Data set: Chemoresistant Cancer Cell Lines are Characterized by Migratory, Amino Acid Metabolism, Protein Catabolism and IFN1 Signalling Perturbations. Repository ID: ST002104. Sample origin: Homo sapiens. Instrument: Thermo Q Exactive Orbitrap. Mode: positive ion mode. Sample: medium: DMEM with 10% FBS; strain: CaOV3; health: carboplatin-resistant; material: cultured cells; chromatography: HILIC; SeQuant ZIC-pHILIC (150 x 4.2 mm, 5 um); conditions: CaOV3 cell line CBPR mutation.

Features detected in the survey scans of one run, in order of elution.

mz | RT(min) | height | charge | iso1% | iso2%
421.317 | 3.33 | 2.6e6 | - | - | -
839.632 | 3.33 | 1.7e6 | - | - | -
360.319 | 3.33 | 1.5e6 | - | - | -
673.526 | 3.33 | 1.3e6 | - | - | -
748.610 | 3.33 | 1.2e6 | - | - | -
716.556 | 3.35 | 5.5e6 | - | - | -
353.266 | 3.35 | 3.9e6 | - | - | -
352.321 | 3.35 | 1.7e6 | - | - | -
423.352 | 3.35 | 1.4e6 | - | - | -
205.086 | 3.35 | 1.1e6 | - | - | -
756.612 | 3.35 | 9.7e5 | - | - | -
769.536 | 3.36 | 4.0e6 | - | - | -
373.295 | 3.36 | 3.5e6 | - | - | -
299.258 | 3.36 | 2.4e6 | - | - | -
692.557 | 3.36 | 2.2e6 | - | - | -
408.369 | 3.36 | 1.7e6 | - | - | -
728.579 | 3.36 | 1.4e6 | - | - | -
860.612 | 3.36 | 8.9e5 | - | - | -
280.162 | 3.38 | 4.0e6 | - | - | -
735.570 | 3.38 | 3.7e6 | - | - | -
313.274 | 3.38 | 2.6e6 | - | - | -
615.575 | 3.38 | 1.8e6 | - | - | -
167.034 | 3.38 | 1.7e6 | - | - | -
409.179 | 3.38 | 1.7e6 | - | - | -
777.581 | 3.38 | 1.6e6 | - | - | -
506.421 | 3.38 | 1.1e6 | - | - | -
190.050 | 3.38 | 1.0e6 | - | - | -
769.595 | 3.39 | 2.3e6 | - | - | -
345.185 | 3.39 | 2.0e6 | - | - | -
269.211 | 3.39 | 1.8e6 | - | - | -
1054.874 | 3.39 | 1.5e6 | - | - | -
271.227 | 3.39 | 1.3e6 | - | - | -
747.612 | 3.41 | 4.1e6 | - | - | -
355.284 | 3.41 | 2.9e6 | - | - | -
676.544 | 3.41 | 2.3e6 | - | - | -
797.622 | 3.41 | 2.1e6 | - | - | -
375.310 | 3.41 | 1.6e6 | - | - | -
1194.820 | 3.41 | 1.3e6 | - | - | -
391.325 | 3.42 | 2.3e6 | - | - | -
689.581 | 3.42 | 2.3e6 | - | - | -
87.511 | 3.42 | 1.9e6 | - | - | -
702.561 | 3.44 | 4.2e6 | - | - | -
422.348 | 3.44 | 3.9e6 | - | - | -
510.452 | 3.44 | 2.8e6 | - | - | -
359.164 | 3.44 | 1.9e6 | - | - | -
508.436 | 3.44 | 1.8e6 | - | - | -
705.581 | 3.44 | 1.8e6 | - | - | -
675.543 | 3.45 | 4.9e6 | - | - | -
284.222 | 3.45 | 4.1e6 | - | - | -
614.571 | 3.45 | 3.9e6 | - | - | -
167.143 | 3.45 | 1.8e6 | - | - | -
524.299 | 3.45 | 1.4e6 | - | - | -
476.374 | 3.45 | 1.3e6 | - | - | -
287.240 | 3.47 | 2.3e6 | - | - | -
660.547 | 3.47 | 1.6e6 | - | - | -
362.290 | 3.47 | 1.3e6 | - | - | -
149.132 | 3.47 | 1.2e6 | - | - | -
96.827 | 3.47 | 1.0e6 | - | - | -
368.316 | 3.47 | 9.5e5 | - | - | -
1052.870 | 3.48 | 5.4e6 | - | - | -
657.546 | 3.48 | 3.2e6 | - | - | -
679.571 | 3.48 | 2.9e6 | - | - | -
349.314 | 3.48 | 2.6e6 | - | - | -
773.624 | 3.48 | 2.2e6 | - | - | -
332.288 | 3.48 | 1.6e6 | - | - | -
392.337 | 3.48 | 1.2e6 | - | - | -
651.540 | 3.50 | 2.7e6 | 1 | 65 | -
1051.870 | 3.50 | 2.7e6 | - | - | -
720.578 | 3.50 | 2.5e6 | - | - | -
246.152 | 3.50 | 2.1e6 | - | - | -
1023.838 | 3.50 | 2.1e6 | - | - | -
247.227 | 3.50 | 1.8e6 | - | - | -
146.986 | 3.50 | 1.4e6 | - | - | -
455.359 | 3.50 | 9.3e5 | - | - | -
482.420 | 3.51 | 5.3e6 | 1 | 40 | -
704.577 | 3.51 | 4.9e6 | - | - | -
1024.837 | 3.51 | 4.0e6 | 1 | 72 | -
480.405 | 3.51 | 3.4e6 | - | - | -
347.279 | 3.51 | 1.6e6 | - | - | -
357.300 | 3.51 | 1.6e6 | - | - | -
87.176 | 3.51 | 1.4e6 | - | - | -
87.400 | 3.53 | 3.2e6 | - | - | -
478.389 | 3.53 | 3.1e6 | - | - | -
712.587 | 3.53 | 2.8e6 | - | - | -
308.243 | 3.53 | 2.8e6 | - | - | -
264.253 | 3.53 | 1.8e6 | - | - | -
265.180 | 3.53 | 1.6e6 | - | - | -
770.674 | 3.53 | 1.5e6 | - | - | -
260.168 | 3.53 | 1.1e6 | - | - | -
285.225 | 3.53 | 9.8e5 | - | - | -
329.269 | 3.53 | 9.5e5 | - | - | -
291.217 | 3.54 | 1.6e6 | - | - | -
730.591 | 3.54 | 1.1e6 | - | - | -
711.579 | 3.56 | 1.4e6 | - | - | -
267.195 | 3.56 | 1.1e6 | - | - | -
798.634 | 3.56 | 1.1e6 | - | - | -
630.510 | 3.57 | 4.2e6 | 1 | 35 | -
814.628 | 3.57 | 4.0e6 | - | - | -
87.511 | 3.57 | 1.6e6 | - | - | -
508.376 | 3.59 | 2.4e6 | - | - | -
